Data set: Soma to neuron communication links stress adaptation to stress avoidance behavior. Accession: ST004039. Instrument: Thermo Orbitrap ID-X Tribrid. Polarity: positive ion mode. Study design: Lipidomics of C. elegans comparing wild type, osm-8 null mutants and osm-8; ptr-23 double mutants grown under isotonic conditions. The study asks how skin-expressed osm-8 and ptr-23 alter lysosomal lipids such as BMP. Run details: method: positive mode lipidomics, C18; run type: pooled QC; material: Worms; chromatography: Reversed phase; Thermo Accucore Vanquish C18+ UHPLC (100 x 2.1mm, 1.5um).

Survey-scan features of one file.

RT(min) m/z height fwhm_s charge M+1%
12.94 782.605 3.0e5 9 1 39
12.94 413.266 2.8e5 27 - -
12.94 332.207 2.6e5 38 - -
12.94 478.301 2.0e5 29 - -
12.94 374.254 1.9e5 30 - -
12.94 388.233 1.8e5 37 - -
12.94 460.291 1.8e5 30 - -
12.94 632.525 1.7e5 9 1 47
12.94 462.270 1.7e5 41 - -
12.94 408.223 1.6e5 40 - -
12.94 478.389 1.5e5 30 1 37
12.94 406.280 1.5e5 30 - -
12.94 814.573 1.5e5 6 - -
12.94 450.270 1.4e5 37 - -
12.97 738.544 3.9e5 9 1 47
12.97 762.544 2.7e5 9 1 51
12.97 774.682 2.2e5 8 - -
12.97 290.196 1.8e5 35 - -
12.99 761.616 1.5e6 9 1 50
12.99 803.592 1.7e5 17 1 67
13.02 734.569 1.4e6 9 1 53
13.02 798.639 4.1e5 9 - -
13.02 726.505 2.2e5 8 - -
13.02 885.705 1.7e5 11 1 54
13.05 818.638 7.3e5 12 1 53
13.07 782.567 1.0e6 12 1 45
13.07 798.561 3.2e5 8 - -
13.07 1464.100 3.0e5 9 1 113
13.07 1434.054 2.4e5 8 1 97
13.07 798.538 1.8e5 11 - -
13.07 760.548 1.5e5 11 - -
13.10 682.541 7.7e5 14 1 58
13.12 822.601 1.7e6 12 1 52
13.12 1490.116 9.9e5 8 1 94
13.12 786.639 5.8e5 11 - -
13.12 1460.068 3.4e5 9 1 100
13.12 785.086 1.6e5 8 - -
13.15 786.538 3.1e5 14 1 64
13.15 887.720 2.3e5 17 1 55
13.15 786.675 1.9e5 11 - -
13.17 794.590 1.7e6 9 1 48
13.17 873.706 3.4e5 17 1 51
13.17 605.550 3.0e5 9 1 49
13.17 903.714 2.4e5 14 1 45
13.17 1177.381 1.4e5 8 2 115
13.20 786.661 4.5e5 12 1 35
13.20 787.642 3.8e5 9 - -
13.20 797.591 3.6e5 15 2 102
13.20 777.564 2.2e5 11 - -
13.20 778.569 1.9e5 8 - -
13.20 786.525 1.9e5 12 - -
13.20 1190.388 1.6e5 9 2 136
13.25 768.553 2.3e5 12 - -
13.25 644.525 1.7e5 11 1 50
13.27 824.559 1.5e5 17 1 70
13.32 1472.068 1.5e5 8 1 105
13.35 692.522 8.1e5 9 1 41
13.35 726.543 6.9e5 11 1 49
13.35 752.520 3.0e5 14 1 48
13.35 820.622 1.4e5 9 1 70
13.40 793.643 1.1e6 9 1 51
13.40 476.285 1.8e5 55 - -
13.43 413.266 5.0e5 26 1 27
13.43 332.207 3.0e5 53 1 19
13.43 320.207 2.5e5 56 - -
13.43 360.238 2.5e5 55 - -
13.43 432.259 2.0e5 53 - -
13.43 438.270 1.6e5 24 - -
13.43 330.228 1.5e5 49 - -
13.45 836.616 1.4e6 12 1 51
13.45 764.559 8.4e5 9 1 47
13.45 748.586 5.1e5 11 1 49
13.45 816.588 3.4e5 9 1 52
13.45 787.630 2.1e5 8 1 42
13.45 358.222 1.7e5 55 - -
13.45 446.311 1.6e5 50 - -
13.48 362.217 7.3e5 59 1 19
13.48 420.259 4.1e5 40 1 22
13.48 404.264 3.8e5 32 - -
13.48 788.581 3.0e5 11 1 49
13.48 392.264 2.8e5 32 - -
13.48 805.607 2.4e5 11 1 58
13.48 432.295 2.4e5 40 1 24
13.48 434.275 2.2e5 38 - -
13.48 344.207 2.0e5 53 - -
13.48 478.301 2.0e5 23 - -
13.48 833.638 1.8e5 9 1 62
13.48 802.535 1.7e5 9 1 64
13.48 290.196 1.7e5 53 - -
13.48 450.270 1.6e5 52 - -
13.48 450.306 1.6e5 29 - -
13.48 852.658 1.5e5 9 1 46
13.48 330.191 1.5e5 58 - -
13.50 406.244 4.8e5 41 1 22
13.50 376.233 4.4e5 55 1 19
13.50 390.249 4.0e5 50 1 21
13.50 334.222 3.3e5 40 - -
13.50 448.290 3.3e5 38 1 26
13.50 832.583 3.1e5 11 1 51
13.50 336.202 2.9e5 61 - -
